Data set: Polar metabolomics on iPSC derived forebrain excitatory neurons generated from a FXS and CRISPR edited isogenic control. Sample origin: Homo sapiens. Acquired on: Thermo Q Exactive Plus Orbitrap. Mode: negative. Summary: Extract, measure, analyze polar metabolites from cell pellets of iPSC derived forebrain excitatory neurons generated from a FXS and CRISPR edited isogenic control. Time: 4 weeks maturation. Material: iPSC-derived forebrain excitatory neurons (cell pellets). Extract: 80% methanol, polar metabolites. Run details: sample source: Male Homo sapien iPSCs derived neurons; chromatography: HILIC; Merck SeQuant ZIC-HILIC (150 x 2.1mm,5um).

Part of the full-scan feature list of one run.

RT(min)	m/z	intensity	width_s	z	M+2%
5.37	106.040	9.3e6	26	-	-
5.37	134.035	8.3e5	25	-	-
5.42	89.023	3.9e6	9	-	-
5.44	146.965	2.0e6	13	-	-
5.47	209.949	1.3e6	9	1	14
5.49	130.086	2.7e6	13	-	-
5.52	281.051	2.4e5	8	1	-
5.52	322.069	4.5e5	6	1	5
5.56	110.071	3.8e5	7	-	-
5.56	134.046	3.3e5	17	-	-
5.59	91.029	1.0e6	7	-	-
5.59	128.034	6.3e5	6	-	-
5.61	196.072	2.0e7	20	1	-
5.61	83.024	1.5e6	13	-	-
5.63	154.061	6.4e5	19	-	-
5.63	110.071	4.3e5	13	-	-
5.63	152.082	2.5e5	20	-	-
5.66	109.039	1.3e6	4	-	-
5.68	196.063	2.5e5	21	-	-
5.71	122.975	6.4e5	9	-	-
5.71	237.104	4.2e5	16	-	-
5.71	240.090	3.1e5	16	1	-
5.73	109.039	1.3e6	6	-	-
5.73	476.194	4.8e5	16	-	-
5.75	237.091	6.6e7	16	1	4
5.75	434.172	5.3e6	14	1	4
5.75	89.023	6.8e5	7	-	-
5.75	79.955	3.3e5	11	-	-
5.76	475.190	2.5e6	16	-	-
5.78	128.034	3.1e6	17	1	-
5.78	238.089	3.6e5	17	-	-
5.80	130.086	1.9e7	17	1	-
5.90	130.040	7.3e5	11	-	-
5.92	497.173	1.7e6	24	1	8
5.92	122.975	8.0e5	43	-	-
5.92	118.050	3.0e5	17	-	-
5.94	148.043	4.1e5	14	-	-
5.94	259.073	4.0e5	31	-	-
5.94	106.980	2.7e5	42	-	-
5.94	411.057	2.5e5	9	1	10
5.97	322.069	4.3e5	7	1	6
5.99	203.082	2.6e6	16	1	-
6.04	106.040	7.6e6	9	1	-
6.04	132.056	2.1e6	107	-	-
6.04	130.040	7.6e5	61	1	11
6.04	120.056	7.5e5	59	-	-
6.04	105.045	6.5e5	42	-	-
6.04	136.051	6.4e5	84	-	-
6.04	82.028	5.6e5	56	-	-
6.09	146.045	1.9e6	9	1	-
6.09	416.098	5.9e5	19	-	-
6.16	83.024	1.2e6	43	-	-
6.16	82.040	4.1e5	55	-	-
6.18	106.040	6.6e6	10	-	-
6.18	93.008	3.3e5	97	-	-
6.21	166.053	1.1e6	6	-	-
6.35	106.040	7.2e6	9	-	-
6.35	145.051	1.9e6	87	-	-
6.35	109.039	1.7e6	82	-	-
6.35	91.029	9.9e5	51	-	-
6.35	204.089	4.1e5	98	-	-
6.38	122.035	7.1e5	101	-	-
6.40	172.957	5.2e5	78	-	-
6.48	121.051	1.0e6	91	-	-
6.50	81.044	5.1e5	71	-	-
6.50	89.023	5.0e5	10	-	-
6.52	130.086	2.3e6	40	-	-
6.57	255.133	3.6e5	12	1	-
6.64	116.071	1.2e7	17	1	-
6.74	89.023	5.2e5	33	-	-
6.79	251.101	2.5e5	17	1	-
6.81	76.969	6.3e5	101	-	-
6.86	237.124	6.3e5	92	1	-
6.88	114.055	2.2e7	14	1	-
6.88	94.979	2.7e6	111	-	-
6.88	169.097	3.4e5	81	-	-
6.88	128.009	2.8e5	13	-	-
6.96	180.066	1.9e6	14	1	-
6.98	202.048	3.0e5	16	-	-
7.03	216.099	2.7e6	19	1	-
7.03	170.996	1.8e6	19	1	-
7.03	83.024	1.3e6	17	1	-
7.03	91.029	9.1e5	56	-	-
7.03	120.056	6.7e5	45	1	7
7.03	130.040	6.5e5	33	-	-
7.03	105.045	5.2e5	37	-	-
7.08	166.053	8.3e5	9	-	-
7.12	148.051	4.9e5	10	-	-
7.17	130.086	1.7e6	10	-	-
7.17	166.053	9.5e5	6	-	-
7.17	89.023	4.5e5	9	-	-
7.24	130.086	1.5e6	6	-	-
7.24	105.045	4.1e5	20	1	-
7.27	135.029	1.9e6	9	-	-
7.27	166.053	9.7e5	6	-	-
7.32	106.040	3.8e6	6	-	-
7.37	164.038	3.2e5	12	-	-
7.46	121.051	6.4e5	17	-	-
7.46	197.807	3.5e5	16	-	-
7.49	83.024	9.2e5	13	-	-
